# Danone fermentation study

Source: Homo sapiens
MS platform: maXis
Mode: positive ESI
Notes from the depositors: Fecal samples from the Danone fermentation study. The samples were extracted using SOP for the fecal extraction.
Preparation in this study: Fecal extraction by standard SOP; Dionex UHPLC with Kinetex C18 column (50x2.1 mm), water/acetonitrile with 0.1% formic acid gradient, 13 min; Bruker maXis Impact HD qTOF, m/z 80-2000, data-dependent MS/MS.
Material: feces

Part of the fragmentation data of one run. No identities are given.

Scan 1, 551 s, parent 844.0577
strong (>30%): 841.084 841.578 844.058
medium (5-30%): 87.044 117.090 820.542 821.057 841.234 842.084 842.248
weak (<5%): 81.030 99.082 101.095 145.086 185.120 203.126 215.145 233.177 258.167 272.176 273.194 365.140 485.343 791.534 798.053 821.563 822.071 839.929 840.110 840.273 840.608 840.908 840.968 841.162 841.747 841.909

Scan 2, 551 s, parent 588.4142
strong (>30%): 81.030 117.091 175.133 186.124 197.118 215.140 228.818 244.167 247.833 248.165 267.177 273.187 305.174 389.261 447.291 467.808 505.330 563.378
medium (5-30%): 302.205 306.177 313.198 331.206 380.746 525.347

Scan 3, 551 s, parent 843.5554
strong (>30%): 841.079 841.581 843.556
medium (5-30%): 87.044 841.231 841.908
weak (<5%): 99.079 117.090 145.083 157.121 159.138 175.132 203.129 229.141 233.175 258.165 261.173 287.179 319.212 337.105 417.243 533.335 591.367 707.462 735.482 820.552 821.051 821.559 839.572 839.622 839.909 839.974 840.257 840.606 840.910 841.362

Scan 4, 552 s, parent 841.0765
strong (>30%): 87.044 820.543 821.054 841.081
medium (5-30%): 81.030 117.094 139.071 145.084 157.125 159.144 175.132 203.128 229.144 233.178 255.165 256.175 261.168 313.200 337.095 341.196 365.142 417.250 475.293 525.346 527.407 619.392 756.498 792.021 799.532 821.567 822.054 836.572 837.579 838.596 839.107 839.576

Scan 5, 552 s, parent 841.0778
strong (>30%): 87.044 820.554 841.081
medium (5-30%): 99.078 101.095 115.073 117.089 157.120 200.121 203.130 229.141 291.216 337.102 527.409 622.445 756.504 757.511 791.547 792.026 798.040 821.048 821.560 822.069 825.554 838.592 839.110 839.253

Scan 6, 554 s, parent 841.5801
strong (>30%): 87.044 820.554 821.053 841.579
medium (5-30%): 99.078 101.100 117.090 157.124 175.134 203.130 227.196 258.162 261.162 300.231 337.080 337.106 527.417 533.341 791.531 792.547 821.562 837.888 838.598 839.096 839.548 839.589 839.927
weak (<5%): 244.166 531.418 822.583 837.677 839.219

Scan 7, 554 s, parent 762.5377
strong (>30%): 157.121 762.528
medium (5-30%): 87.041 99.079 101.095 117.090 233.173 273.184 287.194 325.219 371.241 380.269 409.267 438.289 445.230 447.291 496.832 505.326 525.354 554.385 554.874 563.373 583.402 612.412 621.419 679.460 737.496 738.504 760.024 760.531 760.860

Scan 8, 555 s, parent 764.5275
strong (>30%): 764.527
medium (5-30%): 99.081 101.070 117.089 157.123 175.134 447.293 496.333 505.338 525.353 563.372 621.419 679.458 737.495 762.524 762.875 763.008
weak (<5%): 81.031 101.094 115.075 186.124 206.141 215.159 233.174 305.874 331.218 344.898 389.254 409.265 438.287 467.309 680.470 756.865 757.203

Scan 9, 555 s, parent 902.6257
strong (>30%): 902.626
medium (5-30%): 337.103 587.561 899.956 900.138 900.643
weak (<5%): 87.044 99.082 101.073 117.089 175.132 187.024 215.152 233.173 339.102 360.257 388.234 487.266 496.854 545.383 737.489 737.524 796.556 815.035 853.598 874.612 893.621 898.646 898.925 898.983 899.117 899.259 899.514 899.608 899.671 900.285

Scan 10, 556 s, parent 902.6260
strong (>30%): 902.625
medium (5-30%): 117.090 899.688 900.142 900.645
weak (<5%): 99.082 101.096 115.078 175.132 186.127 233.172 244.167 331.230 337.114 360.250 365.139 389.256 447.296 489.318 505.336 560.522 587.548 603.407 619.410 621.413 679.469 737.496 738.496 795.540 797.562 815.035 816.064 853.584 891.629 898.672 899.986

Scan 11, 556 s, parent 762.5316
strong (>30%): 81.031 87.043 99.082 101.071 101.096 115.072 117.091 157.121 175.131 233.169 244.164 286.860 291.219 325.213 364.244 447.298 467.305 467.809 505.333 525.354 621.416 679.467 737.505 739.514 760.039 760.533

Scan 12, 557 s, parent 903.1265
strong (>30%): 903.127
medium (5-30%): 900.146 900.649 901.146 901.622
weak (<5%): 87.040 101.097 115.073 117.093 175.136 186.124 215.148 233.173 244.167 337.107 360.249 389.245 447.294 503.322 505.330 563.387 587.555 588.560 621.413 679.460 680.458 737.487 737.548 738.498 795.532 892.147 899.157 899.632 899.959 900.508 901.436

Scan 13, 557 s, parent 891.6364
strong (>30%): 117.090 175.132 233.176 244.169 302.208 447.293 563.381 795.550 889.668
medium (5-30%): 81.031 87.044 99.079 101.098 115.072 157.121 159.136 176.137 186.123 206.138 215.146 273.189 291.220 331.231 389.264 418.297 503.324 505.339 547.427 621.425 679.463 737.503 841.901 887.593 888.599 888.683 891.644

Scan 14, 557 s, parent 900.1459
strong (>30%): 900.145
medium (5-30%): 99.081 115.079 117.090 157.104 157.123 175.134 186.121 233.182 273.182 302.709 313.203 331.201 338.106 389.249 447.292 505.331 563.376 621.414 737.506 738.488 795.551 796.536 815.028 815.547 836.591 841.243 841.683 841.905 851.577 853.584 897.296 897.677 898.184

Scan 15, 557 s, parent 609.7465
strong (>30%): 609.747
medium (5-30%): 81.029 117.091 186.125 233.169 273.195 273.694 306.212 389.261
weak (<5%): 186.052 215.138 243.181 244.161 249.070 305.192 423.353 447.285 503.332 563.368 606.413 607.371 607.487

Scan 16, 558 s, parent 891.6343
strong (>30%): 99.079 115.075 117.090 157.122 175.132 186.125 233.174 273.190 302.206 563.377 621.432 679.459 737.507
medium (5-30%): 87.043 101.096 215.146 244.164 299.740 302.711 331.230 349.262 371.237 389.257 447.296 448.304 505.346 619.403 735.486 795.544 853.598 887.581 887.632 888.102 888.612 889.595 889.662

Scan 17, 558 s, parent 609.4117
strong (>30%): 609.412
medium (5-30%): 81.031 115.075 117.090 157.124 247.830 267.182 389.244 409.262
weak (<5%): 99.081 99.117 175.134 337.101 342.220 351.222 380.252 447.292 467.303 487.326 496.840 589.388 607.463

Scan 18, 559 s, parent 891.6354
strong (>30%): 99.080 101.096 117.090 157.122 175.133 186.124 215.144 233.173 244.164 273.187 302.207 331.228 447.297 505.335 621.420 679.460 887.597 889.658
medium (5-30%): 115.075 159.138 206.139 291.218 302.711 311.213 313.197 349.259 360.249 389.269 389.776 418.289 445.280 563.380 737.501 795.547 853.574 888.103

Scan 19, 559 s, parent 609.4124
strong (>30%): 609.415
medium (5-30%): 117.090 186.124 247.828 267.177 438.289
weak (<5%): 81.030 99.079 101.098 115.076 157.106 157.119 175.133 215.148 313.203 389.259 409.272 429.273 447.285 487.319 503.321 505.344 507.341 563.375 602.078 602.426

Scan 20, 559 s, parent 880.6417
strong (>30%): 87.044 99.080 117.091 175.132 204.155 233.175 262.196 291.219
medium (5-30%): 101.094 108.086 115.075 118.095 133.089 157.118 158.125 195.153 200.119 224.172 227.202 229.140 234.179 242.182 291.145 291.716 300.228 320.239 358.256 367.269 483.352 541.385 877.608 877.669 878.608 878.663 878.965 879.088

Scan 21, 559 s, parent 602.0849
strong (>30%): 81.031 115.078 117.092 186.125 247.831 319.186 599.437
medium (5-30%): 99.080 175.130 215.147 233.175 244.165 273.168 273.696 302.210 313.201 320.187 331.210 365.132 387.237 389.249 400.255 409.264 409.771 438.288 438.795 447.288 467.313 495.328 505.332 506.338 524.340 563.371 599.727

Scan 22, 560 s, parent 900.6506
strong (>30%): 900.648
medium (5-30%): 87.043 99.078 101.096 115.074 117.090 175.132 186.126 233.172 273.185 313.202 331.206 389.249 447.291 505.333 506.344 563.375 621.418 622.425 677.441 679.463 735.486 737.501 738.499 795.547 796.547 841.902 851.564 853.582 854.612 891.653 892.137 897.668 898.164 898.669 899.131

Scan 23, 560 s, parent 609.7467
strong (>30%): 609.748
weak (<5%): 81.032 87.045 99.080 117.091 157.105 175.132 186.123 215.142 233.177 247.829 248.161 267.178 273.188 331.216 380.247 409.272 438.285 447.294 467.311 496.334 505.335 563.388 608.078

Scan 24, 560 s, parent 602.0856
strong (>30%): 81.030 99.082 115.076 117.092 157.126 175.132 186.124 215.145 228.815 233.174 244.167 247.831 267.178 313.195 319.185 380.249 389.250 438.291 447.292 467.304 496.335 505.332 563.376 599.421
medium (5-30%): 87.045 101.095 273.189 273.696 302.206 350.217 365.133 437.781 445.278 467.805 525.344 545.370

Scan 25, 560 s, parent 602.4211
strong (>30%): 81.032 99.079 117.091 157.105 175.132 186.126 215.146 233.176 247.831 273.190 380.249 389.249 409.267 443.355 447.296 467.306 505.337 563.374 599.408 600.428
medium (5-30%): 87.047 108.086 267.175 291.220 302.203 313.200 344.903 351.221 365.138 380.747 408.259 429.288 438.290 438.796 466.299 495.314

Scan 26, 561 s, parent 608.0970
strong (>30%): 81.029 115.077 117.090 157.105 175.130 186.124 215.141 244.164 247.829 267.156 267.182 273.183 291.224 306.209 325.217 351.221 389.253 409.266 438.282 447.296 466.298 505.337 525.347 563.376 564.376

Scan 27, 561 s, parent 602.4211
strong (>30%): 81.033 87.043 99.081 108.085 117.089 157.103 175.132 186.124 215.148 233.171 244.162 247.830 255.162 273.189 302.208 313.203 331.209 351.732 380.247 380.751 389.250 390.251 409.268 438.282 445.272 447.293 467.306 467.810 505.330 563.379 564.379 599.420 599.460 599.735
medium (5-30%): 443.345 600.073

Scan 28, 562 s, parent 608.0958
strong (>30%): 99.082 117.092 175.133 186.123 215.146 244.165 247.832 267.179 273.183 302.208 305.872 313.201 371.245 389.253 438.282 447.291 467.311 505.338 564.381 604.419
medium (5-30%): 81.032 248.162 286.847 409.260 429.278 496.832 525.363 563.372

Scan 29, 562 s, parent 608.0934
strong (>30%): 81.030 99.042 101.096 117.091 175.133 186.123 215.146 233.174 247.830 267.177 273.183 286.862 305.873 325.221 371.240 380.247 380.748 389.250 409.267 438.290 438.793 447.290 467.312 505.334 563.373 564.375 604.420 605.385 608.097
medium (5-30%): 302.212 331.210

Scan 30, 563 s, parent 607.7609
strong (>30%): 81.031 99.082 117.092 175.136 186.124 215.147 233.173 247.832 267.177 273.182 287.197 302.212 302.710 305.872 371.243 380.242 389.249 409.760 429.284 438.290 447.291 467.805 496.321 505.342 563.363 602.426 604.411 605.412
medium (5-30%): 228.817 248.165 306.205 383.261 525.354 590.474 607.761

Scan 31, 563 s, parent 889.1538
strong (>30%): 99.080 101.096 115.075 117.090 175.133 186.124 215.145 233.174 244.166 273.187 302.208 331.226 360.248 389.251 447.292 505.338 563.378 621.416 679.464 737.502 795.545 853.589 887.600
medium (5-30%): 81.031 157.103 157.121 159.139 291.214 302.710 622.420 677.446 680.464 738.503 796.547 854.587 885.615

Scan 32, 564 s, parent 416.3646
strong (>30%): 151.074 416.363
medium (5-30%): 150.066 152.081 177.092 191.109 205.119
weak (<5%): 89.060 98.103 101.071 109.062 122.071 123.053 123.078 125.136 127.145 131.084 135.083 137.059 149.099 150.873 153.981 163.075 163.117 192.111 207.143 209.046 219.136 220.141 249.113 252.944 274.100 325.167 341.295 414.292 414.373

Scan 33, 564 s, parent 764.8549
strong (>30%): 764.866
medium (5-30%): 87.047 99.080 117.090 175.133 273.185 467.311 496.333 679.464 737.498 762.535 762.877 763.212
weak (<5%): 101.096 186.124 224.170 233.175 267.179 302.206 305.875 325.218 331.204 337.108 389.252 438.289 438.797 467.816 505.328 563.380 564.379 612.409 621.414 757.205 761.571 763.013 763.073

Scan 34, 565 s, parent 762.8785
strong (>30%): 157.122 267.178 325.219 438.291 447.293 496.339 621.420 737.495 762.872
medium (5-30%): 87.045 99.079 101.068 115.075 117.091 175.130 233.174 244.166 273.182 305.868 380.244 389.259 438.787 467.312 496.828 505.328 525.351 525.857 563.384 679.462 759.520 761.225

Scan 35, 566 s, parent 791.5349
strong (>30%): 791.529
medium (5-30%): 81.033 99.080 101.096 117.089 157.120 215.161 227.200 233.172 235.162 261.708 262.201 311.307 337.093 365.138 380.264 583.402 733.293 740.518 747.483 768.519 769.033 787.546 788.046 788.539 788.775 789.056 789.558 789.845
weak (<5%): 402.314 427.278 446.235 447.288 460.812 619.405 659.441

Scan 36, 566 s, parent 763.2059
strong (>30%): 87.045 99.080 101.094 115.075 117.090 157.121 175.134 186.124 273.180 305.874 380.247 389.257 409.259 438.287 447.292 496.321 496.830 505.333 525.349 554.378 563.369 621.412 641.432 679.461 737.496 763.208
medium (5-30%): 331.210

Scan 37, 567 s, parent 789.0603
strong (>30%): 99.082 157.123 445.233 785.515 785.571 786.012 786.532 787.042 787.556 789.058
medium (5-30%): 81.031 101.095 117.092 152.123 175.132 203.174 212.194 233.175 235.139 309.281 429.282 601.403 740.017 747.483 748.480 752.956 762.515 768.521 769.029 769.549 785.059 785.438

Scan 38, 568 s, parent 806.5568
strong (>30%): 806.558
medium (5-30%): 87.045 99.082 101.068 117.092 157.123 186.122 215.129 229.144 264.179 467.305 802.587 803.335 803.568 803.622 804.073 804.111 804.589
weak (<5%): 101.098 174.970 175.128 176.145 215.165 285.193 291.242 323.895 337.105 363.925 443.355 493.386 505.338 659.417 786.041 790.591 803.797 804.016

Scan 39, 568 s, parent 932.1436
strong (>30%): 932.149
medium (5-30%): 929.164 929.669 930.179
weak (<5%): 87.041 115.077 117.092 157.099 175.135 233.174 255.150 282.213 362.693 371.243 389.241 447.288 505.338 545.371 563.377 621.433 661.448 679.469 737.498 795.534 880.619 880.954 920.667 927.703 928.165 928.311 928.539 928.665 929.411 930.022 930.138 930.537

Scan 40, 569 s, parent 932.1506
strong (>30%): 932.149
medium (5-30%): 929.168 929.670 930.172 930.644
weak (<5%): 81.030 99.080 117.089 175.134 215.145 233.169 331.220 337.104 387.233 389.250 447.294 503.311 505.337 561.356 563.372 564.374 621.417 679.462 735.513 737.507 738.500 795.548 796.539 853.578 911.612 912.622 920.664 928.155 928.661 929.082 929.507
